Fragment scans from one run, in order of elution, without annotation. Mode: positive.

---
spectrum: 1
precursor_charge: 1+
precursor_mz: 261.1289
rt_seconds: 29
mz: [136.928,153.869,163.060,172.858,178.977,189.086,218.961,221.029,224.066,245.226,247.973,261.128]
intensity: [5.8,1.9,1.9,4.8,2.6,3.4,2.2,1.1,3.2,1.8,3.8,100.0]

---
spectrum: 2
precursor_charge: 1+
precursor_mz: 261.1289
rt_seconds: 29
mz: [57.067,84.045,94.031,104.984,121.043,133.930,156.804,172.080,174.067,186.089,189.091,190.965,204.106,217.107,233.143,235.094,246.142,254.060]
intensity: [100.0,12.4,9.4,9.3,28.6,7.8,32.9,21.9,8.3,21.0,6.4,11.9,31.5,22.0,35.6,25.0,25.1,20.8]

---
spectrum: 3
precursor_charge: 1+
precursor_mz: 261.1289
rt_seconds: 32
mz: [55.052,119.084,163.070,204.067,230.125,261.129]
intensity: [1.1,2.6,1.1,1.0,1.3,100.0]

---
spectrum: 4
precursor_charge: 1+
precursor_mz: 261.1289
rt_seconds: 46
mz: [83.084,205.115,218.046,218.140,245.143,246.163,257.049,261.131]
intensity: [1.0,5.9,6.8,4.3,6.5,0.7,10.1,100.0]

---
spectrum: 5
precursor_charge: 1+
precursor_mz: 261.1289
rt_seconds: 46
mz: [57.067,62.894,85.027,91.048,113.096,163.959,234.986,245.163,246.051,261.128]
intensity: [50.5,43.1,33.7,13.4,36.2,13.0,27.7,12.6,24.6,100.0]

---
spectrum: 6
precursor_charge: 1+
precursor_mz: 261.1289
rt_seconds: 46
mz: [55.935,57.069,58.026,86.057,136.115,144.064,145.066,159.077,164.104,169.058,174.067,175.058,186.086,199.105,204.101,205.109,232.124,248.153]
intensity: [16.6,81.7,38.1,12.1,20.7,28.5,15.7,58.9,31.2,34.4,15.6,23.2,32.5,25.6,100.0,38.5,32.9,30.4]

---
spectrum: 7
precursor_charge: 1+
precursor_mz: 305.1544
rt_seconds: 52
mz: [176.071,305.157]
intensity: [2.9,100.0]

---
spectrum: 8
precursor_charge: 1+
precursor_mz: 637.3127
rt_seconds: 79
mz: [123.006,210.090,210.119,255.093,269.091,348.147,355.185,376.183,391.196,395.204,405.203,406.211,455.217,550.280,590.326,591.322,621.305,637.314]
intensity: [4.5,3.6,3.8,14.3,4.4,3.7,7.5,5.4,6.4,5.6,27.3,9.7,3.9,3.6,4.7,5.9,4.0,100.0]

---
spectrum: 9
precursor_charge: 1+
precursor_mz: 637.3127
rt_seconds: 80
mz: [164.915,239.091,255.094,355.200,377.184,383.195,469.280,532.099,637.317]
intensity: [0.9,0.6,0.7,0.8,1.4,1.0,0.5,0.8,100.0]

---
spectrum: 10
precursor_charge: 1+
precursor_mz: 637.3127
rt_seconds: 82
mz: [123.085,196.081,222.097,255.095,262.119,288.105,309.196,364.214,405.210,410.227,433.205,505.224,548.262,549.273,590.304,591.321,603.292,637.318]
intensity: [3.1,2.8,3.2,12.9,3.4,4.5,3.5,3.1,22.9,3.0,4.6,3.0,3.4,3.3,7.8,6.8,3.0,100.0]

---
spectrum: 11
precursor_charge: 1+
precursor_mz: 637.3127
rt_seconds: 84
mz: [132.099,391.198,487.826,590.317,637.315]
intensity: [1.3,0.5,0.7,0.8,100.0]

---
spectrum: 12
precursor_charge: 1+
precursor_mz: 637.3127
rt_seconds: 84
mz: [87.045,122.057,255.094,351.085,405.198,433.201,437.240,478.177,486.162,497.164,624.718,637.313]
intensity: [1.0,2.6,1.5,1.2,1.1,1.2,0.6,0.6,2.0,0.7,0.7,100.0]

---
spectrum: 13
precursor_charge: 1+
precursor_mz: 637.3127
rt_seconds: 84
mz: [123.006,140.066,180.133,203.066,209.129,210.114,323.106,348.161,355.194,390.188,405.207,406.210,409.190,409.209,479.276,505.225,592.321,637.316]
intensity: [8.4,7.9,5.5,4.9,4.9,5.8,4.7,6.1,5.7,5.0,30.8,6.5,6.3,4.7,6.5,12.0,4.9,100.0]

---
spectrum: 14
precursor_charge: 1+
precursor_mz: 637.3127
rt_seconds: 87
mz: [83.050,123.063,140.067,165.105,179.115,222.093,234.125,255.089,269.091,270.124,348.148,405.211,410.224,455.202,505.224,548.257,590.317,637.314]
intensity: [6.1,4.8,4.2,6.7,6.8,11.7,4.1,11.4,5.1,5.1,4.3,14.6,4.9,4.3,10.0,5.1,6.0,100.0]

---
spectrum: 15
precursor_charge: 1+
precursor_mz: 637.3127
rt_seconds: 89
mz: [123.063,149.080,151.100,155.076,210.106,255.088,377.187,391.207,405.203,424.221,433.216,455.202,505.223,590.314,590.336,591.319,594.316,637.314]
intensity: [4.8,5.5,4.6,5.3,7.7,7.5,11.0,7.4,24.6,4.8,8.3,8.4,10.3,4.8,5.3,4.8,4.5,100.0]

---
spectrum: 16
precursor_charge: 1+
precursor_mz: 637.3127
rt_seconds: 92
mz: [136.080,160.029,240.114,254.148,302.207,307.210,405.201,486.152,513.190,591.126,621.528,637.316]
intensity: [3.1,1.0,0.8,0.6,0.9,1.0,1.2,1.8,0.7,0.9,0.9,100.0]

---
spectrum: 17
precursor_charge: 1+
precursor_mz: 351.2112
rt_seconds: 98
mz: [219.131,230.173,333.194,334.170,337.143,337.174,338.235,351.212]
intensity: [0.6,0.9,1.5,0.7,3.6,1.5,0.9,100.0]

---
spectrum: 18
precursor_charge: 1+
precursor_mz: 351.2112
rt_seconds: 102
mz: [57.070,58.069,79.053,100.082,120.085,176.066,195.082,195.099,207.119,226.131,238.077,247.168,266.989,315.181,317.190,334.204,335.213,351.213]
intensity: [4.9,3.3,2.7,2.2,2.2,2.7,4.4,5.1,3.0,3.7,2.3,3.4,5.1,4.4,2.9,2.5,2.5,100.0]

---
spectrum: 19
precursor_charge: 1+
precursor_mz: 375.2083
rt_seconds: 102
mz: [73.028,83.085,90.108,131.070,133.089,148.072,175.101,337.199,343.181,358.353,375.209]
intensity: [3.0,4.3,4.5,2.0,2.4,1.5,3.8,3.4,2.2,1.6,100.0]

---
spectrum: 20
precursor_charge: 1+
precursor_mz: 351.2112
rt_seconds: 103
mz: [80.948,101.059,116.078,140.069,148.120,175.142,195.085,197.090,216.100,235.126,293.132,294.799,317.192,318.198,320.059,323.157,326.223,351.213]
intensity: [4.8,3.2,1.3,1.0,1.2,1.4,1.6,1.6,2.2,3.8,0.9,1.3,2.0,2.2,2.2,2.0,1.5,100.0]

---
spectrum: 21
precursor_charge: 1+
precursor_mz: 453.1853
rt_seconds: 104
mz: [57.032,83.049,89.056,109.101,135.081,139.041,152.077,155.021,160.073,169.077,173.115,196.095,205.098,219.808,255.064,281.203,324.158,453.186]
intensity: [23.1,11.7,15.6,15.3,8.3,10.1,10.1,10.0,16.0,8.3,14.1,10.0,8.1,9.8,12.6,14.5,8.7,100.0]

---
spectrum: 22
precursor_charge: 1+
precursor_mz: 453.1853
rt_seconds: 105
mz: [83.050,119.082,143.025,147.115,157.060,169.073,172.106,184.082,189.122,219.093,220.097,285.094,303.079,304.137,323.156,339.162,423.240,453.188]
intensity: [29.4,11.9,9.5,25.9,20.1,14.9,14.9,10.2,7.1,20.7,7.9,12.1,12.7,13.8,10.2,15.8,11.0,100.0]

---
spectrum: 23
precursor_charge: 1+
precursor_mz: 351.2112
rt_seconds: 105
mz: [64.975,87.041,101.054,113.100,136.115,195.094,208.128,227.145,269.100,273.192,280.153,293.168,333.199,334.197,335.133,335.187,335.214,351.213]
intensity: [2.3,6.2,3.3,1.9,1.9,4.6,2.9,2.1,2.3,2.0,3.4,3.3,8.8,4.8,5.2,3.1,2.4,100.0]

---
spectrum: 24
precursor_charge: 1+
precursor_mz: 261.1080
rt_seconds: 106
mz: [51.941,57.068,82.062,85.062,95.083,109.101,119.086,121.097,135.083,135.112,139.069,203.055,219.073,219.174,247.164,261.107]
intensity: [3.0,1.2,2.6,1.0,1.4,2.9,0.7,2.4,1.9,3.3,1.2,0.8,1.7,3.0,0.9,100.0]

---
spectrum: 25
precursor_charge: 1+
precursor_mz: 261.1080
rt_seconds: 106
mz: [55.015,56.018,57.068,67.054,73.026,110.094,119.082,150.127,151.105,177.136,190.085,190.112,205.150,206.128,219.172,220.128,221.145,261.106]
intensity: [18.4,23.9,21.6,21.6,24.0,25.6,24.6,22.5,20.1,25.0,23.8,39.6,23.3,23.1,100.0,17.2,28.6,23.1]

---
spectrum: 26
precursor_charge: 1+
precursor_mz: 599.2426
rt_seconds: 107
mz: [160.037,227.164,269.067,282.243,287.196,293.126,295.217,355.156,438.347,590.882,599.241]
intensity: [1.6,5.9,3.0,2.3,2.6,3.9,4.2,4.8,5.5,7.7,100.0]

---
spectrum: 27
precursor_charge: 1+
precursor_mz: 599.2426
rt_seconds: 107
mz: [57.067,155.073,170.072,181.005,225.037,250.133,271.090,303.120,325.159,349.150,349.181,354.188,392.116,437.198,438.195,439.209,510.194,599.245]
intensity: [10.0,8.4,17.6,16.9,11.7,15.5,10.3,13.8,6.3,15.1,20.0,9.7,19.0,46.4,25.0,17.9,7.9,100.0]

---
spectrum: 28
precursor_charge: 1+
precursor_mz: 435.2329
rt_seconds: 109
mz: [107.979,181.121,207.172,219.120,226.144,245.130,345.124,353.096,391.164,421.097,421.130,435.234]
intensity: [1.2,0.7,2.4,0.8,1.3,1.7,1.1,1.2,2.0,1.6,0.8,100.0]

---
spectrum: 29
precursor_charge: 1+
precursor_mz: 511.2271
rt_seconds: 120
mz: [89.059,107.045,111.039,166.118,172.055,191.105,195.108,199.065,201.127,202.929,203.129,229.077,305.133,355.162,377.149,378.158,452.209,511.227]
intensity: [11.9,10.6,6.1,10.6,7.3,3.4,4.3,8.5,6.3,10.6,4.2,5.4,4.0,4.0,27.1,4.1,5.2,100.0]

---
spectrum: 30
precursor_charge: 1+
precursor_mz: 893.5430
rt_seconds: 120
mz: [357.188,573.356,850.556,859.234,888.620,893.548]
intensity: [1.1,1.0,0.7,0.7,0.5,100.0]

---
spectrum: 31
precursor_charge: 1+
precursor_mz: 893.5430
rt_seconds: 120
mz: [263.183,316.182,349.208,351.201,415.225,453.181,475.321,555.023,603.371,649.419,657.060,790.515,825.584,877.515,893.547]
intensity: [0.8,0.6,0.5,0.7,0.9,0.5,1.4,0.5,0.8,1.6,0.7,0.5,0.5,1.0,100.0]

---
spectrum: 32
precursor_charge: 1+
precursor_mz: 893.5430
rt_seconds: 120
mz: [236.132,395.025,398.217,401.204,475.336,503.279,526.287,526.308,603.385,614.333,617.414,654.345,716.460,877.522,878.507,878.567,879.539,893.549]
intensity: [1.0,1.3,0.9,0.8,2.9,0.9,2.1,1.4,1.8,1.0,1.2,0.8,4.2,1.7,1.1,0.9,1.1,100.0]

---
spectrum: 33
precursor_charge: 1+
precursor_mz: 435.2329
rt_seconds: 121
mz: [135.073,140.062,169.070,219.000,303.110,309.145,317.161,318.135,364.130,381.170,435.228]
intensity: [34.0,10.2,11.5,16.6,3.5,4.2,8.2,6.7,12.9,12.6,100.0]

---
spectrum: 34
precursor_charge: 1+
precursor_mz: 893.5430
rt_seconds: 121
mz: [631.359,653.307,864.998,893.548]
intensity: [0.8,1.2,0.6,100.0]

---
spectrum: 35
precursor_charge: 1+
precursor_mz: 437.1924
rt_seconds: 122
mz: [109.023,146.065,173.109,239.124,437.187]
intensity: [18.7,23.8,5.5,6.0,100.0]

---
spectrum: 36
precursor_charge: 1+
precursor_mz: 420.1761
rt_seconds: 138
mz: [85.098,152.102,234.103,273.235,283.166,304.012,364.113,365.119,381.113,402.224,417.853,420.179]
intensity: [19.7,3.1,4.1,2.0,3.6,2.4,27.1,2.0,3.3,3.0,1.3,100.0]

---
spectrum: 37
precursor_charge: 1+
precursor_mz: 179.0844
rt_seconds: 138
mz: [125.047,139.060,150.049,151.051,152.060,153.063,176.057,177.069]
intensity: [25.3,11.5,16.4,13.4,100.0,4.6,67.9,85.0]

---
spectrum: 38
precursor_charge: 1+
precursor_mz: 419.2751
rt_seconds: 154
mz: [52.988,68.013,82.997,99.022,112.036,139.064,141.040,142.044,155.051,171.046,171.065,199.077,266.003,285.133,292.105,293.117,294.122,333.155]
intensity: [64.2,13.4,100.0,18.5,89.8,45.8,31.0,79.5,44.5,37.8,36.0,61.7,7.3,44.6,15.1,88.9,35.0,36.6]

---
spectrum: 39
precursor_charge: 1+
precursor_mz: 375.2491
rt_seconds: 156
mz: [57.060,87.031,126.037,150.109,168.080,203.167,263.182,276.162]
intensity: [100.0,25.3,7.1,13.3,7.2,11.3,5.2,12.2]

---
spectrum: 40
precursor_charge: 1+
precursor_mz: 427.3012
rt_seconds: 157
mz: [271.148,272.146,411.305,427.299]
intensity: [0.8,0.6,1.7,100.0]

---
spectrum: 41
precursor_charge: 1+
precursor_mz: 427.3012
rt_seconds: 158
mz: [121.064,122.064,165.092,271.158,271.932,272.157,411.306,412.328,413.312,427.301]
intensity: [4.8,4.1,3.5,14.8,1.3,4.0,8.9,8.7,1.3,100.0]

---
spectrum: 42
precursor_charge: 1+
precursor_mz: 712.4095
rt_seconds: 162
mz: [388.223,444.252,609.416,677.447,704.982,708.534,708.870,712.407]
intensity: [2.1,1.6,1.3,2.1,1.6,0.6,1.4,100.0]

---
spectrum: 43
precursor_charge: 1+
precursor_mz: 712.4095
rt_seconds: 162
mz: [96.077,97.104,101.056,115.070,159.033,236.070,242.285,380.247,388.283,396.167,544.574,608.846,611.330,612.324,656.340,656.807,657.350,712.408]
intensity: [4.8,3.6,9.0,6.4,4.7,2.1,3.4,10.3,2.6,5.1,3.8,4.1,2.7,9.8,3.5,2.2,3.5,100.0]

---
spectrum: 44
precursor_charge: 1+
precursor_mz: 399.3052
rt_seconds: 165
mz: [101.056,120.051,261.109,284.814,383.341,399.310]
intensity: [3.5,11.6,3.0,5.1,3.7,100.0]

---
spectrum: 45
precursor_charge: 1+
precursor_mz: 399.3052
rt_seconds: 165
mz: [113.007,141.009,164.159,218.094,283.267,296.299,384.276,397.063,399.306]
intensity: [4.1,5.0,1.6,3.3,3.4,1.2,5.3,1.9,100.0]

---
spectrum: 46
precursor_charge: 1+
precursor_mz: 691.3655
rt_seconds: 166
mz: [251.949,515.409,533.209,647.386,647.404,674.938,687.624,688.543,689.523,691.364]
intensity: [3.6,0.9,2.5,1.9,1.5,1.1,0.6,0.8,0.7,100.0]

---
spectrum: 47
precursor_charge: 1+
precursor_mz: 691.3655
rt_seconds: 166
mz: [111.044,233.047,331.195,429.388,562.306,563.512,647.380,647.418,647.958,666.176,684.819,687.618,688.180,691.369]
intensity: [2.9,2.2,2.9,1.8,3.3,1.1,1.3,0.7,1.1,1.1,1.4,1.0,1.2,100.0]

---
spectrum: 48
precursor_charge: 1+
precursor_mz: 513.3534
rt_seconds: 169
mz: [437.718,510.390,513.356]
intensity: [1.2,0.8,100.0]

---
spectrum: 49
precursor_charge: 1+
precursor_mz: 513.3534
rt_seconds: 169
mz: [57.067,373.760,420.512,437.396,472.388,513.357]
intensity: [1.4,0.6,1.6,1.4,0.7,100.0]

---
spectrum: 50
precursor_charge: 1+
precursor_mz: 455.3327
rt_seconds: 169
mz: [455.336]
intensity: [100.0]

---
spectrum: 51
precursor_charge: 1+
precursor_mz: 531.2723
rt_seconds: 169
mz: [81.032,111.046,119.084,120.088,177.087,183.109,203.098,235.147,243.103,279.125,307.113,308.059,397.199,515.363,531.279]
intensity: [12.7,10.2,89.0,3.4,10.8,9.5,6.9,5.5,13.4,5.6,9.8,3.3,3.0,4.4,100.0]

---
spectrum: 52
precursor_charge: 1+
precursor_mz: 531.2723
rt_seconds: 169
mz: [87.042,104.059,119.085,127.034,129.088,137.134,157.108,161.093,172.112,235.137,263.124,268.293,279.119,439.268]
intensity: [4.2,4.9,100.0,2.7,13.8,6.1,13.4,2.8,8.4,2.2,13.4,10.0,11.5,5.1]

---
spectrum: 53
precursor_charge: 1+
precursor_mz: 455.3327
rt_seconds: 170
mz: [219.172,455.336]
intensity: [0.6,100.0]

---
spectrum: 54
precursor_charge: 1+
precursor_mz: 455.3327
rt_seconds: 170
mz: [455.063,455.337]
intensity: [1.0,100.0]

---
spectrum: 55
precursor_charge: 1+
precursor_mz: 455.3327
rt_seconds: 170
mz: [455.334]
intensity: [100.0]

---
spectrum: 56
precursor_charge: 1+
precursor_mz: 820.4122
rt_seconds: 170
mz: [134.096,155.187,198.233,202.082,234.167,353.179,375.181,398.204,405.485,429.201,448.299,659.310,699.228,766.477,818.467,820.418]
intensity: [4.5,0.6,1.2,1.6,2.6,0.9,0.8,2.7,1.8,0.9,2.2,3.2,1.1,1.3,0.7,100.0]

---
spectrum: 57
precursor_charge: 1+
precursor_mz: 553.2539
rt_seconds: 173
mz: [117.996,177.119,198.827,299.297,313.208,327.196,419.189,499.359,513.286,515.392,538.434,543.593,553.253]
intensity: [8.3,1.0,0.6,2.0,4.9,2.7,0.8,7.7,1.1,2.7,1.0,1.9,100.0]

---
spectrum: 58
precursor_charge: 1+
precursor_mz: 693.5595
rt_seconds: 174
mz: [166.123,359.737,387.004,451.334,518.885,611.738,627.268,657.242,689.388,689.796,693.561]
intensity: [3.5,3.8,1.6,0.6,2.3,1.0,1.2,2.4,1.8,0.6,100.0]

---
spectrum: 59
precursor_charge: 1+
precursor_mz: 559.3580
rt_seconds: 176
mz: [147.121,408.658,497.384,544.396,557.274,559.358]
intensity: [0.6,1.2,1.7,4.9,1.0,100.0]

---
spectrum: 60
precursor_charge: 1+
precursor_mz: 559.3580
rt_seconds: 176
mz: [233.179,249.217,303.115,403.231,542.437,559.358]
intensity: [3.3,1.4,1.3,2.8,7.7,100.0]

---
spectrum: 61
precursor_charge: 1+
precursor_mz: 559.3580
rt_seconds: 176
mz: [67.057,112.048,277.223,295.151,371.269,425.285,465.328,508.338,524.698,526.339,559.362]
intensity: [61.1,43.5,51.0,33.4,19.4,21.6,10.3,13.4,3.7,28.8,100.0]

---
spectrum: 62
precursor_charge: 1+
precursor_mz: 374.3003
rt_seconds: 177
mz: [116.051,154.081,241.079,374.301]
intensity: [10.3,12.5,5.9,100.0]

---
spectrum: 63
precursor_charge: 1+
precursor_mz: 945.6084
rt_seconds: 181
mz: [166.849,168.102,168.901,328.983,382.238,459.095,487.988,672.461,704.431,729.493,881.461,940.015,942.085,943.156,944.069,945.612]
intensity: [0.8,1.4,0.5,0.8,0.7,0.9,0.6,0.7,0.6,0.9,0.5,0.5,0.6,0.8,0.5,100.0]

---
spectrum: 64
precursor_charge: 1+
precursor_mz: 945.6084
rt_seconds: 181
mz: [122.095,176.008,333.989,350.198,364.215,409.262,580.171,591.363,654.443,665.270,704.458,741.665,818.512,819.438,831.349,878.569,883.794,945.613]
intensity: [2.1,1.7,0.8,1.0,1.4,0.9,1.0,1.2,1.1,1.6,1.2,1.0,3.6,1.1,1.5,2.1,0.8,100.0]

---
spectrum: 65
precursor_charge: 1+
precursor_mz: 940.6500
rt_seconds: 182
mz: [243.950,285.949,343.219,487.369,584.354,645.350,657.460,657.499,804.392,806.785,873.564,873.605,874.559,875.539,895.534,921.460,923.607,940.641]
intensity: [14.4,17.3,11.7,21.3,21.6,15.9,17.6,11.7,37.0,20.2,32.7,18.3,55.7,34.0,12.0,69.7,33.8,100.0]

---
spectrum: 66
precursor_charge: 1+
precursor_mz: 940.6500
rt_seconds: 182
mz: [228.161,469.318,601.223,657.473,669.175,748.215,805.137,806.976,873.552,874.553,875.550,895.563,896.534,923.618,924.618,924.652,925.622,940.648]
intensity: [20.5,22.2,15.2,55.6,36.2,18.1,15.1,16.9,82.3,44.4,56.1,42.0,17.3,15.1,25.0,21.5,23.6,100.0]

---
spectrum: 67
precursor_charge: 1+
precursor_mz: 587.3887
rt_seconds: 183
mz: [82.035,94.079,109.099,111.044,131.088,133.087,175.113,252.156,303.121,304.152,331.103,335.284,453.299,500.442,514.289,529.382,584.545,587.391]
intensity: [5.1,3.5,10.4,7.2,8.8,3.7,4.8,9.9,4.7,16.0,5.6,4.6,11.3,3.4,5.1,6.0,3.5,100.0]

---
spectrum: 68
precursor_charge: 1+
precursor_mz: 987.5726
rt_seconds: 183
mz: [99.084,117.089,285.684,435.227,482.868,492.681,516.252,531.190,677.006,792.433,800.708,873.431,925.975,931.508,943.601,953.167,985.285,987.581]
intensity: [2.3,1.5,3.4,1.1,1.2,1.3,1.5,0.9,2.6,3.4,0.9,1.2,1.0,2.0,1.1,1.8,1.1,100.0]

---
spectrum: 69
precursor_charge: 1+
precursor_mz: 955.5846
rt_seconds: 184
mz: [93.068,663.288,677.403,680.402,736.013,887.552,887.589,888.568,911.589,950.403,950.593,951.136,955.586]
intensity: [1.0,0.6,1.9,1.0,0.6,3.2,3.0,2.4,1.6,0.9,3.1,1.0,100.0]

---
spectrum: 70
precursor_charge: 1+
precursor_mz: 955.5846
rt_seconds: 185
mz: [101.098,128.064,205.132,219.171,233.184,424.324,457.213,677.402,693.378,717.534,762.549,816.997,887.571,887.612,888.583,889.593,940.492,955.589]
intensity: [1.8,1.7,1.7,2.1,1.6,1.5,2.2,1.2,1.9,1.8,1.8,0.9,4.7,1.1,4.8,1.2,2.6,100.0]

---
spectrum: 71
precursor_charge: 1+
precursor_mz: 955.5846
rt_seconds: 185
mz: [59.048,165.056,242.285,317.171,340.956,673.458,723.388,818.221,872.492,873.504,887.571,888.569,888.610,889.554,889.590,890.601,901.502,955.592]
intensity: [6.4,1.6,2.2,3.7,4.6,2.1,1.5,1.7,6.0,2.6,10.6,5.1,1.9,2.9,1.5,2.1,3.4,100.0]

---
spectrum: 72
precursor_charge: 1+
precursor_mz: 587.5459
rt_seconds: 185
mz: [545.497,587.548]
intensity: [1.2,100.0]

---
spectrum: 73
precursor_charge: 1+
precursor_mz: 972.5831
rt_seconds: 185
mz: [629.388,694.399,786.565,791.090,887.561,888.579,889.510,906.802,916.502,958.073,972.586]
intensity: [2.2,1.1,1.8,1.0,1.4,0.5,1.9,0.9,0.8,1.6,100.0]

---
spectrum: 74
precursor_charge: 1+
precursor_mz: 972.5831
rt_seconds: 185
mz: [101.101,315.893,430.904,694.399,695.411,843.143,887.569,888.564,889.583,897.393,915.424,915.549,917.496,928.937,931.574,968.015,970.764,972.584]
intensity: [1.9,2.1,1.1,1.0,1.2,1.2,3.1,2.5,2.3,1.0,1.5,1.4,2.8,1.0,1.6,0.9,2.0,100.0]

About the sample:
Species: Antarctic bacteria
Mass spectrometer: Agilent QTOF
Treatment: sodium nitroprusside (SNP)
Data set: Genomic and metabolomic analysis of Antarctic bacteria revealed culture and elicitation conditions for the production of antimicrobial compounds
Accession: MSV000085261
